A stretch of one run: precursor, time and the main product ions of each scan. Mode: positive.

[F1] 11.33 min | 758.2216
149.0454 34
167.0523 40
223.0624 36
239.0965 47
281.0520 47
299.0612 100
300.0658 42
355.0675 38
359.0299 44
415.0393 44
429.0937 68
503.1092 39
504.1126 39
758.2252 78

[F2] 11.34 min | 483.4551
82.9428 5
174.0022 4
221.1304 5
240.8571 4
272.7570 6
296.8462 6
337.0388 5
378.4007 7
380.3882 100
381.3978 24
413.9283 5
428.6658 5
468.3416 4
483.4539 40

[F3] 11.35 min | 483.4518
80.9339 6
112.1195 6
182.8802 7
198.0787 7
240.8819 5
256.8202 7
325.2755 7
340.9619 5
380.3880 100
381.3918 55
382.7285 5
424.4440 7
437.3199 6
483.4546 43

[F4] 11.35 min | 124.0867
116.9697 4
124.0875 100

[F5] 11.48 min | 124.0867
123.0912 12
124.0350 4
124.0859 100

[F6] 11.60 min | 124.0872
84.0340 4
124.0870 100

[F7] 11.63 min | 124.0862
102.9461 6
124.0874 100

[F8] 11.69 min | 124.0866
123.0910 10
123.9613 4
124.0289 5
124.0490 8
124.0868 100

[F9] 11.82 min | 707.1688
110.0715 6
167.0669 6
223.0640 7
224.1740 7
281.0557 10
301.0612 7
345.9738 6
355.0633 11
356.0736 11
371.1094 9
373.1014 16
430.0888 11
605.4164 7
707.1641 100

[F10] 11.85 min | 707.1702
171.1016 6
225.0564 10
244.1616 7
285.0341 7
299.0759 12
344.9011 7
373.1050 16
374.0996 7
431.0870 8
446.1226 7
447.1107 8
571.7165 7
703.5214 8
707.1685 100

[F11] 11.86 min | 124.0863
83.0611 8
124.0861 100

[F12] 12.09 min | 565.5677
232.0690 6
265.1941 7
281.0437 6
281.2952 31
282.2772 54
283.2827 22
285.2854 7
299.3047 25
310.3093 86
311.3156 11
327.3363 18
328.3356 7
331.9477 6
565.5695 100

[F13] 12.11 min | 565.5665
121.1021 4
150.1289 3
237.1348 3
281.2958 8
282.2804 63
283.2842 17
299.3058 18
300.3033 6
309.3247 11
309.3719 5
310.3116 51
311.3084 10
327.3344 20
565.5683 100

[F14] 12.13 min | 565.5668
281.2984 10
282.2778 64
283.2807 23
299.3082 18
300.3067 4
309.3259 15
310.3105 51
310.3609 3
311.3059 12
327.3418 10
328.3365 5
329.3464 3
502.7706 3
565.5663 100

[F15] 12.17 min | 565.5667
281.2967 8
282.2800 49
283.2783 6
284.2910 2
299.3065 12
300.3116 4
309.3279 11
310.3103 53
310.3680 1
311.3124 8
312.3165 2
327.3371 14
328.3429 1
565.5666 100

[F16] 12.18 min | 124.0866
122.8717 2
123.0892 12
123.9578 2
124.0858 100

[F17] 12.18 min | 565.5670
281.2953 10
282.2294 1
282.2789 34
283.2853 7
299.3040 10
300.3075 3
309.3297 8
310.3104 43
311.3140 9
312.3113 2
327.3350 7
328.3505 2
563.5487 1
565.5672 100

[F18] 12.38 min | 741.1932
149.0439 51
225.0437 49
239.0958 30
281.0537 54
299.0617 100
301.0619 21
324.9831 26
355.0671 38
359.0267 30
415.0443 21
429.0888 29
430.0910 46
503.1038 69
504.1176 23

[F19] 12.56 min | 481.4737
215.1998 5
225.2155 5
226.2178 36
227.2168 7
243.2478 11
273.9259 4
277.0023 5
281.2944 17
282.2787 43
283.2903 9
299.3058 10
417.3274 8
479.4207 4
481.4722 100

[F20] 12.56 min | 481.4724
80.9465 5
148.0446 4
184.8901 7
190.9055 4
225.2343 20
226.2205 28
227.2206 6
243.2376 9
282.2802 22
283.2823 22
299.3080 18
312.9800 6
327.3342 6
481.4729 100

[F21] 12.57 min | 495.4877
153.0006 11
191.0872 8
240.2339 100
241.2318 20
257.2537 22
257.8291 8
268.2672 20
269.2672 14
295.3023 10
296.2950 23
297.2985 11
394.3984 8
493.4727 10
495.4901 90

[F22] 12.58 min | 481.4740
198.1859 11
215.2233 8
225.2375 11
226.2166 47
241.2071 6
253.1120 8
282.2784 63
299.3111 12
310.3143 10
327.1587 7
353.2091 9
438.0428 7
463.4839 7
481.4741 100

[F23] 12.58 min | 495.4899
137.1352 5
212.2139 5
230.2407 6
240.2304 21
240.8825 5
267.2835 5
268.2595 10
296.2908 24
297.2998 5
460.7767 5
493.0492 5
493.2677 5
493.4833 7
495.4861 100

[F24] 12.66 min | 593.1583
149.0454 15
239.0972 49
281.0527 16
285.0084 39
299.0622 53
301.0642 13
308.3054 13
310.3181 41
355.0700 100
356.0662 28
357.0706 27
359.0231 14
371.0937 15
590.4123 12

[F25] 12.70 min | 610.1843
149.0435 18
167.0563 11
221.0853 13
239.0954 21
266.9990 10
281.0521 13
285.0097 30
299.0611 31
355.0692 92
356.0697 23
357.0711 13
415.0375 9
418.9928 12
610.1863 100

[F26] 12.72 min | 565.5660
280.2624 21
281.2981 15
282.2780 81
283.2787 16
299.3070 24
308.2940 12
309.3188 8
309.3536 6
310.3107 91
311.3148 10
327.3396 9
362.3602 8
563.5460 11
565.5695 100

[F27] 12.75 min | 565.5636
80.9458 10
281.2971 10
282.2781 50
283.2867 14
299.3055 16
309.3268 18
310.3107 63
311.3098 7
327.3398 13
487.5195 5
523.5898 5
563.3789 5
563.5547 24
565.5682 100

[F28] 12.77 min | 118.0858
104.9332 4
118.0858 100

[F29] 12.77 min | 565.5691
80.9457 7
264.9913 8
280.2588 14
281.2951 19
282.2782 97
283.2849 20
299.3118 9
308.2964 10
310.2713 8
310.3095 53
327.3408 20
563.5481 12
563.5845 8
565.5700 100

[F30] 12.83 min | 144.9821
103.9550 14
121.9647 100
122.9649 9
131.9601 30
133.9560 7
144.9834 43

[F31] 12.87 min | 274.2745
98.9242 9
106.0841 8
139.1033 7
162.9051 9
173.9907 13
191.0484 7
215.0938 6
256.2585 7
261.1376 6
274.2750 100

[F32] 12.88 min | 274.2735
206.8860 6
216.1200 6
255.2469 11
274.2748 100

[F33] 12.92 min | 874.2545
221.0859 30
239.0965 31
240.1003 21
281.0502 26
299.0631 45
355.0688 100
356.0707 79
357.0718 28
359.0329 21
418.9946 17
429.0902 32
503.1068 40
505.0909 18
578.1341 18

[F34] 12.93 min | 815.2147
167.0544 13
239.0943 42
266.9991 13
281.0536 15
299.0622 50
355.0705 100
356.0732 25
357.0636 14
359.0274 13
429.0825 14
503.1035 14
504.1034 13
577.1237 19
647.5515 13

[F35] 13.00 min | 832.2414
149.0459 22
221.0840 18
225.0431 30
239.0951 47
281.0511 23
285.0092 18
299.0620 67
300.0631 21
355.0694 100
356.0698 28
357.0681 23
359.0287 26
503.1088 18
832.2413 95

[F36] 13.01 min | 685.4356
184.8745 6
190.9006 4
210.8910 3
243.0456 3
243.1763 3
263.9604 3
297.9341 3
356.7657 5
409.7374 4
456.0760 3
483.3223 3
665.4448 4
669.7238 3
685.4400 100

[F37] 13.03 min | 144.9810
85.0313 12
104.0492 8
121.9659 88
123.9657 5
131.9580 10
144.9823 100

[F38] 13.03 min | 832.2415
149.0438 22
221.0838 20
225.0430 23
239.0952 45
281.0501 22
285.0092 18
299.0625 53
300.0616 17
355.0701 100
356.0721 37
357.0701 18
359.0297 23
429.0886 17
832.2401 81

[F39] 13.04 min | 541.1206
241.0891 3
282.2783 12
283.2855 9
284.2895 4
299.3060 3
300.0612 4
300.3083 3
301.0608 3
417.0422 4
505.1047 5
538.1678 4
538.5353 18
539.5401 3
541.1213 100

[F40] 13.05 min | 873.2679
167.0494 20
207.0345 18
221.0908 22
239.0934 45
299.0605 73
300.0669 18
355.0700 100
356.0719 49
357.0466 18
360.0235 20
418.9992 19
429.0916 19
503.1080 32
504.1024 32

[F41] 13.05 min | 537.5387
239.0930 9
281.0493 12
281.2950 25
282.2784 100
283.2813 17
299.0633 38
299.3069 18
300.0585 9
301.0570 9
345.9741 9
503.1061 10
505.1141 8
519.1367 12
537.5320 57

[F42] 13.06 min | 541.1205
281.0511 4
282.2813 14
283.0449 3
283.2837 10
299.0639 3
299.3000 3
301.0594 6
505.1075 8
506.1131 3
521.1383 5
538.1624 4
538.5399 14
539.5321 4
541.1208 100

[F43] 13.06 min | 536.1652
167.0573 16
223.0634 16
281.0493 27
282.2797 100
283.2803 15
299.0598 81
299.3062 18
300.0613 18
344.9740 14
415.0408 18
503.1081 24
505.1134 14
519.1437 14
536.1674 23

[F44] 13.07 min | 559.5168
80.9472 2
101.0684 2
184.8915 4
212.8354 3
215.9936 3
233.9103 2
254.7527 3
273.9528 3
284.8104 6
325.3197 3
365.0051 3
395.8603 2
557.0984 36
559.5210 100

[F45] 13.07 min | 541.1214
281.2961 3
282.2812 9
283.2830 6
299.0625 2
299.3022 2
300.3080 2
301.0627 3
505.1057 6
506.1037 3
521.1376 7
538.1657 3
538.5403 18
539.5428 3
541.1209 100

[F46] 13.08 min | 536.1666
147.0653 11
167.0544 12
281.0520 15
281.2945 18
282.2802 100
283.2843 16
299.0618 72
299.3015 9
300.0620 13
301.0579 12
415.0401 13
503.1088 37
519.1405 20
536.1635 31

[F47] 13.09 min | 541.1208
281.2917 3
282.2800 11
283.2834 8
299.0615 3
300.0602 4
300.3063 3
301.0601 6
505.1000 4
506.1047 3
521.1345 3
538.1697 4
538.5389 17
539.5458 5
541.1202 100

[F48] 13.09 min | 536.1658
149.0429 18
225.0438 8
281.0515 14
281.2931 10
282.2796 100
283.0303 9
283.2820 16
299.0603 43
299.3067 13
344.9776 13
415.0426 8
503.1036 13
519.1397 8
536.1710 11

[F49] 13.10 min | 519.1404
149.0452 20
266.9962 9
281.0528 18
282.0468 9
283.0511 15
299.0614 100
300.0641 21
301.0645 17
345.9761 9
359.0369 12
415.0357 33
503.1020 19
504.1075 14
505.1119 12

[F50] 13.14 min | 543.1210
178.9030 2
183.0804 2
206.8918 2
284.8111 2
302.3026 2
386.6677 2
391.9641 3
423.1354 3
539.6187 5
541.1197 100
543.1180 60

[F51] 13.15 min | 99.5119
79.9980 49
88.0032 100
89.0012 25
97.0106 51
98.0013 15

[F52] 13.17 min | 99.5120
78.9989 11
80.0029 9
83.9970 8
87.0038 5
87.9794 5
88.0045 62
88.0514 6
88.0864 7
89.0063 8
93.0021 5
95.0023 6
97.0081 100
98.0073 33

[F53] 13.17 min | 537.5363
149.0431 4
281.0493 4
281.2986 10
282.2801 100
283.2813 26
299.0609 8
299.3050 21
300.3187 5
344.9793 5
415.0406 4
503.1252 5
504.1143 4
505.1040 4
537.5356 77

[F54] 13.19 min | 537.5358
167.0542 5
227.0454 3
267.9934 3
281.2958 17
282.2803 100
283.2835 19
299.0625 18
299.3070 21
300.0648 5
300.3081 4
301.0600 4
503.1068 5
519.1376 5
537.5355 84

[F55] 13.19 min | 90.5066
76.0154 4
78.9984 12
79.9959 4
84.9960 3
87.0047 16
88.0043 100
89.0009 5

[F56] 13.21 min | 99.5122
74.9371 4
78.9984 20
79.9974 8
88.0036 67
89.0018 41
97.0077 100
98.0070 42

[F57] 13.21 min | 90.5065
78.9978 18
79.9956 2
84.0000 3
87.0042 8
88.0039 100
89.0014 17

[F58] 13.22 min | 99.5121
78.9996 24
79.9954 3
87.0060 16
88.0037 47
89.0016 19
89.0348 5
96.0103 12
97.0091 100
97.1332 6
98.0069 28

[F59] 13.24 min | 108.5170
77.9992 29
87.0025 100
91.0081 30
95.0075 28
96.0104 60
97.0085 26
98.0111 40
99.0163 24
100.0104 24
100.0574 14
103.9533 13
106.0169 26

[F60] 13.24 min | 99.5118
78.9974 14
79.9973 9
84.9444 3
87.0038 19
88.0039 66
89.0009 9
90.9461 9
91.0072 3
96.0129 10
97.0097 100
98.0064 19

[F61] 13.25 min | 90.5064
77.9988 3
78.9979 14
82.9915 3
87.0037 36
87.0328 3
88.0047 100
89.0033 14

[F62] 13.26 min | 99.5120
76.9312 3
77.9976 13
78.9987 22
87.0036 37
88.0046 69
89.0035 18
94.0038 4
96.0082 18
97.0099 100
98.0074 31

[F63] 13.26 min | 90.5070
77.9976 8
78.9976 21
79.0207 4
84.9947 5
87.0038 76
88.0036 100
89.0030 16

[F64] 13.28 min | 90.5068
77.9995 32
78.9994 24
82.9974 3
83.9952 6
87.0041 98
87.0899 3
88.0040 100
88.9438 2
89.0014 19

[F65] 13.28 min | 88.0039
86.0070 100
88.0038 57

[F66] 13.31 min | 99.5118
74.9385 3
77.9975 16
78.9981 4
83.9971 11
87.0044 64
88.0031 48
89.0005 13
89.9481 4
90.9472 4
96.0090 71
97.0094 100
98.0067 34

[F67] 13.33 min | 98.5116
77.0020 10
77.9989 17
81.8959 8
82.9952 9
86.0032 6
87.0046 100
88.0048 30
90.9480 16
92.9244 6
95.0115 13
96.0090 33
97.0086 90

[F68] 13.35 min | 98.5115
77.9983 16
79.0176 4
81.0606 6
82.9941 4
86.0053 11
87.0035 100
88.0041 14
90.0074 7
90.9477 9
91.9738 4
91.9879 4
95.0131 11
96.0085 79
97.0090 19

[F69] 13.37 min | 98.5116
77.9983 10
86.0067 6
87.0036 100
88.0045 6
88.1125 3
95.0190 2
96.0087 58
96.1024 3
97.0086 7

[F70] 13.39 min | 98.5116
77.0022 3
77.9995 11
86.0066 14
87.0038 100
88.0025 9
88.9464 2
90.9468 7
95.0125 7
96.0087 76
97.0099 6

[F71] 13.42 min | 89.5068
77.9986 17
86.0053 6
87.0037 100

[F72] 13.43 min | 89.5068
77.9987 14
86.0059 5
87.0037 100
88.0045 3

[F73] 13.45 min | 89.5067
77.9985 15
86.0053 4
87.0034 100
88.0041 3

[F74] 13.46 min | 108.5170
77.9980 9
82.9952 2
86.0052 12
87.0033 100
88.0023 3
90.9460 2
95.0104 12
96.0081 40
98.0165 5
99.9469 3
105.0145 7

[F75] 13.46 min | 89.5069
77.9971 8
82.9951 3
86.0065 8
87.0037 100

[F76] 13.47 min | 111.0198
77.9985 12
82.9986 4
87.0036 100
88.0035 12
88.9516 3
90.9471 2
96.0088 43
97.0090 9
98.0078 2
99.0123 35
99.9468 4
105.0138 9
108.0165 3
109.0187 6

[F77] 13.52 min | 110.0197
76.9992 5
77.9973 7
82.9927 12
86.0049 12
87.0035 100
88.0023 6
90.0083 7
96.0084 59
97.0170 5
98.0133 8
99.0110 33
99.9470 10
107.0196 5
110.0189 13

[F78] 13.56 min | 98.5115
77.0018 19
77.9974 17
86.0044 11
87.0047 100
96.0076 69

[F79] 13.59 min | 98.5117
86.0052 14
87.0033 100
95.5119 5
96.0107 17
98.5115 40

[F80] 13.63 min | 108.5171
87.0025 100
96.0092 34
97.0024 15
99.9483 19
105.0116 12

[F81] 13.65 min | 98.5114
77.9980 26
86.0114 5
87.0036 100
88.0034 13
90.9469 3
96.0079 36

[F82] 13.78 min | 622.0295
245.9414 5
274.9967 6
285.9490 6
287.9503 7
289.9423 6
315.7693 6
322.8514 10
329.9571 6
331.9513 9
498.8461 5
502.7624 6
539.9982 7
574.8647 5
622.0303 100

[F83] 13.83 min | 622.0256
226.9375 8
267.9359 9
349.8503 8
354.7717 8
371.1028 8
393.9768 7
422.9253 9
471.7534 7
477.9964 10
494.0099 13
533.7654 7
536.7297 13
596.7679 11
622.0299 100

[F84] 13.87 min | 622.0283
136.0754 9
204.9731 7
208.9240 9
270.9277 7
285.9423 7
353.0033 7
361.8450 7
380.9389 9
385.8391 7
415.9667 7
449.8154 10
540.0232 8
593.6862 7
622.0310 100

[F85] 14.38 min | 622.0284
119.0068 5
165.0225 5
265.9484 8
315.8388 6
353.9409 12
363.8277 6
375.9532 7
448.9293 5
457.9744 6
461.8635 5
475.9880 7
477.9893 8
540.0089 10
622.0297 100

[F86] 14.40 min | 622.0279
212.9214 9
226.9211 7
228.9120 6
243.9415 6
247.9326 5
265.9463 7
285.9606 9
398.8455 7
451.9595 5
456.0975 6
495.0227 6
495.9505 6
552.0123 5
622.0327 100

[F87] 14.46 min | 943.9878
421.2149 7
479.7159 9
536.6209 6
600.6376 13
680.8265 8
689.6259 9
789.5663 10
819.5463 7
867.5267 6
943.9928 100

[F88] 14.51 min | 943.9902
140.0051 8
289.3007 10
323.9394 8
386.9568 7
392.8141 7
448.7142 11
528.7841 7
630.7186 6
717.7491 6
767.5797 6
806.6007 5
857.8782 6
861.5309 7
943.9841 100

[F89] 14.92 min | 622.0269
164.9828 13
208.9648 12
245.9342 10
247.9430 14
254.9188 10
287.9412 17
311.9507 19
344.8524 11
349.9617 10
475.9973 16
478.0024 13
540.0137 28
552.3647 12
622.0315 100

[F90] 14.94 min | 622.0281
125.9965 11
186.9684 11
244.9162 7
270.0102 9
285.9475 7
287.9496 13
289.9430 10
311.9237 11
333.9449 7
371.9710 8
391.9698 8
477.9961 8
540.0081 8
622.0327 100

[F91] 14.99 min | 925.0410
229.9226 2
247.9305 2
321.9294 5
433.9444 3
453.9483 3
545.9559 3
563.9726 2
565.9581 6
677.9759 12
678.9733 3
789.9922 12
791.0019 2
922.0103 100
923.0070 16

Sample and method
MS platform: maXis
Run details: method: maXis; run type: standard
Project: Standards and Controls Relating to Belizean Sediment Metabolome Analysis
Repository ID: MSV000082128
